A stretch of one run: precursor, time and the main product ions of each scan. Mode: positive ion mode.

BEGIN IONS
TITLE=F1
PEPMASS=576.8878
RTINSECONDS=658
133.0871 17
134.0857 6
144.0767 14
166.0907 7
333.1880 6
377.2156 5
543.3835 6
576.8849 100
END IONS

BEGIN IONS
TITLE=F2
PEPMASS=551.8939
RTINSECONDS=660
133.0857 100
144.0761 100
166.0910 35
177.1138 77
377.2121 36
378.2155 29
421.2412 31
481.2635 53
513.3797 31
525.2883 38
END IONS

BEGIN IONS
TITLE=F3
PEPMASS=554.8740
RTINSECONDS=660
133.0852 9
144.0755 7
165.0531 5
166.0869 8
171.1371 3
177.1108 8
199.1668 7
221.1415 4
283.2607 8
311.2939 4
333.1876 4
334.1966 4
377.2140 4
421.2440 4
554.8743 100
END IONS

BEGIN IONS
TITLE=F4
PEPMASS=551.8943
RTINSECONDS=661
133.0852 61
144.0761 42
155.0983 23
166.0895 66
177.1122 100
188.1021 28
221.1398 54
289.1672 18
333.1866 31
377.2151 31
378.2162 20
419.2281 28
421.2406 36
455.3312 19
525.2906 26
526.2936 18
END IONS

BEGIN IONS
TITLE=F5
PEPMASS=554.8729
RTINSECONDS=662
133.0883 8
166.0913 16
177.1113 6
188.0988 6
199.1743 6
554.8696 100
END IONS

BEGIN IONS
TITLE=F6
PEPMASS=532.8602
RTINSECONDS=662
133.0851 18
177.1101 11
333.1875 7
377.2190 8
485.3409 6
525.2866 12
530.4222 7
532.8571 100
END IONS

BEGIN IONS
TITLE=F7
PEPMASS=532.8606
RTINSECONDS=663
133.0870 9
144.0762 13
166.0901 9
177.1142 11
221.1388 6
333.1862 5
375.1904 5
378.2143 4
481.2737 4
525.2845 9
526.2936 5
532.8622 100
END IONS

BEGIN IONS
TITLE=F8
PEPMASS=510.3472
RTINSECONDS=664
133.0877 4
144.0766 8
166.0862 7
177.1115 10
221.1408 5
289.1670 5
334.1882 4
377.2143 7
391.2024 3
421.2426 4
437.2355 4
457.3293 3
481.2619 4
510.3470 100
END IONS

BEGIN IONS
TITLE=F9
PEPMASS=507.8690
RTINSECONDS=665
133.0875 47
144.0760 67
166.0883 39
177.1121 100
188.1058 30
289.1614 45
333.1914 41
377.2120 30
419.2200 22
421.2493 25
437.2362 36
481.2601 47
485.3458 26
END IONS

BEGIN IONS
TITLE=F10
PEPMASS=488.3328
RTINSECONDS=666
133.0864 12
177.1109 13
377.2196 7
481.2640 9
488.3349 100
END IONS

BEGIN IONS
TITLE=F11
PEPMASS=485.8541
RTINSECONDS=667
133.0856 93
166.0893 55
481.2557 100
END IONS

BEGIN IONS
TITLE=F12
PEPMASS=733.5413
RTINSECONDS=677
733.5417 100
END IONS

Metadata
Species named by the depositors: Homo sapiens
MS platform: maXis
Material: child mattress dust
Health: no asthma
Dataset: Mattress Dust
Accession: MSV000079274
